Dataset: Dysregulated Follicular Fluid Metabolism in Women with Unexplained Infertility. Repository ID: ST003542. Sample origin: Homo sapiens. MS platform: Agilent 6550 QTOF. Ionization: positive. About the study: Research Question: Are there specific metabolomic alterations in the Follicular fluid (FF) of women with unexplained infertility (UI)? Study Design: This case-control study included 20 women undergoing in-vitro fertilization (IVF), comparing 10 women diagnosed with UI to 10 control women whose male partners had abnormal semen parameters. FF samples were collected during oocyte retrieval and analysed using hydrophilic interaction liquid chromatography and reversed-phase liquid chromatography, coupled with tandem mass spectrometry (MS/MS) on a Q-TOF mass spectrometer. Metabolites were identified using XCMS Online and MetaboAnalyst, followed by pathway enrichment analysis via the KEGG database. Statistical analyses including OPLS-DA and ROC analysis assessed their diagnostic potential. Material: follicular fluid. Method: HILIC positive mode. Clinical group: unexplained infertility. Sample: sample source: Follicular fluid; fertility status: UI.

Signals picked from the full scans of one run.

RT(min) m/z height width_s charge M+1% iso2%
0.42 479.296 1.2e3 32 - - -
0.42 337.214 8.7e2 22 - - -
0.44 281.145 1.2e3 37 - - -
0.53 610.558 1.0e3 32 - - -
0.53 465.281 1.0e3 37 - - -
0.53 454.167 9.5e2 19 - - -
0.53 169.142 9.4e2 22 - - -
0.53 668.517 9.0e2 23 - - -
0.60 183.129 9.5e2 28 - - -
0.60 392.200 9.2e2 30 - - -
0.64 126.054 1.3e3 33 - - -
0.64 272.148 1.0e3 28 - - -
0.71 249.155 1.5e3 41 - - -
0.71 248.167 1.4e3 26 - - -
0.71 477.281 1.1e3 37 - - -
0.71 380.216 1.0e3 22 - - -
0.71 408.933 1.0e3 28 - - -
0.71 298.148 9.4e2 26 - - -
0.79 380.188 1.4e3 37 - - -
0.79 152.071 1.3e3 32 - - -
0.79 353.193 1.0e3 27 - - -
1.03 874.778 8.7e3 15 - - -
1.03 584.467 8.7e3 12 - - -
1.03 496.416 8.3e3 12 - - -
1.03 628.494 6.9e3 12 - - -
1.03 413.319 6.6e3 12 - - -
1.03 452.390 5.7e3 12 - - -
1.09 501.375 8.1e3 15 - - -
1.09 770.522 6.7e3 15 - - -
1.09 257.199 4.5e3 43 - - -
1.13 182.188 8.2e3 16 - - -
1.13 286.307 8.0e3 23 - - -
1.13 244.261 7.8e3 12 - - -
1.13 701.395 6.7e3 16 - - -
1.13 350.079 5.6e3 65 - - -
1.13 134.094 4.0e3 31 - - -
1.18 543.299 8.8e3 13 - - -
1.18 223.152 8.5e3 10 - - -
1.18 503.300 8.4e3 13 - - -
1.18 631.352 7.9e3 13 - - -
1.18 581.254 7.5e3 10 - - -
1.18 675.380 7.5e3 10 - - -
1.18 696.895 7.1e3 17 - - -
1.18 587.326 6.9e3 17 - - -
1.18 170.625 6.7e3 22 - - -
1.18 215.124 6.5e3 17 - - -
1.18 176.125 6.1e3 21 - - -
1.18 522.335 4.4e3 13 - - -
1.23 228.180 7.8e3 18 - - -
1.23 125.106 7.6e3 22 - - -
1.23 156.102 7.4e3 13 - - -
1.23 126.126 7.2e3 56 - - -
1.23 876.793 6.1e3 19 - - -
1.23 155.116 5.8e3 14 - - -
1.23 367.194 5.5e3 18 - - -
1.23 252.160 5.4e3 60 - - -
1.23 336.156 5.3e3 62 - - -
1.23 151.095 5.0e3 34 - - -
1.30 249.155 8.8e3 19 - - -
1.30 229.139 4.6e3 19 - - -
1.30 132.079 4.3e3 15 - - -
1.35 110.059 4.5e3 28 - - -
1.35 301.126 3.7e3 15 - - -
1.35 167.116 2.4e3 15 - - -
1.42 560.516 4.2e3 49 - - -
1.42 142.121 4.2e3 40 - - -
1.42 537.390 3.6e3 45 - - -
1.42 168.137 3.6e3 28 - - -
1.42 132.985 3.4e3 45 - - -
1.42 881.236 2.7e3 38 - - -
1.42 615.574 2.0e3 50 - - -
1.48 577.264 4.1e3 21 - - -
1.48 160.109 3.7e3 56 - - -
1.48 588.547 3.7e3 53 - - -
1.48 686.433 3.6e3 45 - - -
1.48 131.116 3.0e3 46 - - -
1.48 441.291 2.2e3 45 - - -
1.48 395.229 1.6e3 48 - - -
1.55 317.161 8.3e3 35 - - -
1.55 189.100 8.1e3 21 - - -
1.55 362.238 8.1e3 32 - - -
1.55 146.116 3.3e3 32 - - -
1.55 159.147 2.5e3 17 - - -
1.55 130.085 2.2e3 21 - - -
1.55 224.128 1.9e3 50 - - -
1.55 113.070 1.5e3 17 - - -
1.61 200.090 5.0e3 36 - - -
1.61 259.162 4.3e3 25 - - -
1.61 169.133 3.5e3 32 - - -
1.61 174.183 3.1e3 21 - - -
1.61 183.111 2.8e3 17 - - -
1.61 775.484 1.6e3 89 - - -
1.69 441.328 8.6e3 33 - - -
1.69 221.168 5.4e3 48 - - -
1.69 123.115 5.0e3 29 - - -
1.69 147.091 4.6e3 25 - - -
1.69 123.090 3.7e3 34 - - -
1.69 496.300 2.6e3 21 - - -
1.69 255.601 2.6e3 30 - - -
1.69 589.304 2.4e3 42 - - -
1.69 316.773 1.8e3 93 - - -
1.69 608.561 1.8e3 88 - - -
1.69 142.095 1.8e3 44 - - -
1.69 563.343 1.8e3 17 - - -
1.69 324.182 1.7e3 38 - - -
1.69 243.133 1.3e3 31 - - -
1.76 606.867 8.7e3 26 - - -
1.76 608.843 7.9e3 26 - - -
1.76 630.856 7.9e3 26 - - -
1.76 323.173 7.8e3 48 - - -
1.76 694.919 7.3e3 30 - - -
1.76 652.868 7.2e3 30 2 68 -
1.76 333.106 6.9e3 100 1 19 -
1.76 674.881 6.5e3 30 1 40 -
1.76 586.830 5.7e3 30 - - -
1.76 718.908 5.1e3 26 2 60 -
1.76 564.816 4.4e3 34 2 62 -
1.76 760.957 3.8e3 26 - - -
1.76 697.396 3.6e3 30 - - -
1.76 740.920 3.5e3 26 2 63 -
1.76 167.079 3.3e3 23 - - -
1.76 430.693 3.3e3 109 - - -
1.76 542.806 3.1e3 21 - - -
1.76 633.337 2.9e3 46 2 60 -
1.76 256.099 2.8e3 34 - - -
1.76 655.347 2.8e3 46 - - -
1.76 762.933 2.8e3 18 - - -
1.76 677.360 2.5e3 36 - - -
1.76 575.839 2.5e3 17 - - -
1.76 423.220 2.5e3 59 - - -
1.76 782.970 2.4e3 23 - - -
1.76 553.826 2.3e3 21 - - -
1.76 245.098 2.2e3 30 - - -
1.76 739.447 2.2e3 30 - - -
1.76 347.121 2.2e3 46 - - -
1.76 699.374 2.2e3 34 - - -
1.76 597.852 2.1e3 17 2 80 -
1.76 531.813 2.1e3 21 - - -
1.76 179.117 1.9e3 29 - - -
1.76 196.863 1.9e3 101 - - -
1.76 567.299 1.7e3 26 - - -
1.76 179.082 1.7e3 44 - - -
1.76 240.125 1.7e3 48 - - -
1.76 761.460 1.6e3 17 - - -
1.76 772.525 1.6e3 88 - - -
1.76 497.306 1.5e3 21 - - -
1.76 227.120 1.5e3 22 - - -
1.76 331.127 1.3e3 58 - - -
1.83 263.103 6.2e3 66 - - -
1.83 172.166 5.6e3 34 - - -
1.83 276.086 4.5e3 54 - - -
1.83 782.438 4.5e3 173 - - -
1.83 453.339 4.1e3 29 - - -
1.83 257.040 3.8e3 105 - - -
1.83 195.147 3.5e3 38 - - -
1.83 432.689 3.2e3 113 - - -
1.83 314.777 2.9e3 108 - - -
1.83 166.121 2.3e3 38 - - -
1.83 272.084 2.2e3 53 - - -
1.83 804.482 2.1e3 30 2 62 -
1.83 280.137 2.1e3 52 - - -
1.83 520.791 2.0e3 17 - - -
1.83 127.085 2.0e3 34 - - -
1.83 311.160 1.9e3 46 - - -
1.83 203.152 1.9e3 47 - - -
1.83 283.190 1.9e3 39 - - -
1.83 210.133 1.8e3 57 - - -
1.83 291.137 1.8e3 39 - - -
1.83 628.495 1.8e3 190 - - -
1.83 407.192 1.7e3 84 - - -
1.83 688.514 1.5e3 174 - - -
1.83 201.158 1.5e3 25 - - -
1.83 721.385 1.5e3 26 - - -
1.83 219.177 1.4e3 18 - - -
1.83 135.076 1.4e3 30 - - -
1.83 295.164 1.2e3 36 - - -
1.90 112.075 6.6e3 42 - - -
1.90 275.091 6.4e3 73 - - -
1.90 144.100 6.3e3 26 - - -
1.90 475.321 6.1e3 38 - - -
1.90 446.238 2.3e3 18 - - -
1.90 311.124 2.0e3 53 - - -
1.90 606.564 2.0e3 102 - - -
1.90 312.779 2.0e3 87 - - -
1.90 794.416 1.9e3 87 - - -
1.90 152.107 1.8e3 35 - - -
1.90 575.487 1.7e3 40 - - -
1.90 372.735 1.6e3 105 - - -
1.90 301.138 1.6e3 27 - - -
1.90 589.810 1.4e3 18 - - -
1.90 243.203 1.4e3 17 - - -
1.99 158.094 4.4e3 188 - - -
1.99 355.279 3.5e3 63 - - -
1.99 381.253 1.9e3 26 - - -
1.99 655.848 1.8e3 22 - - -
1.99 109.076 1.8e3 161 - - -
1.99 448.663 1.8e3 96 - - -
1.99 743.398 1.5e3 17 - - -
1.99 492.645 1.2e3 85 - - -
1.99 563.249 1.1e3 19 - - -
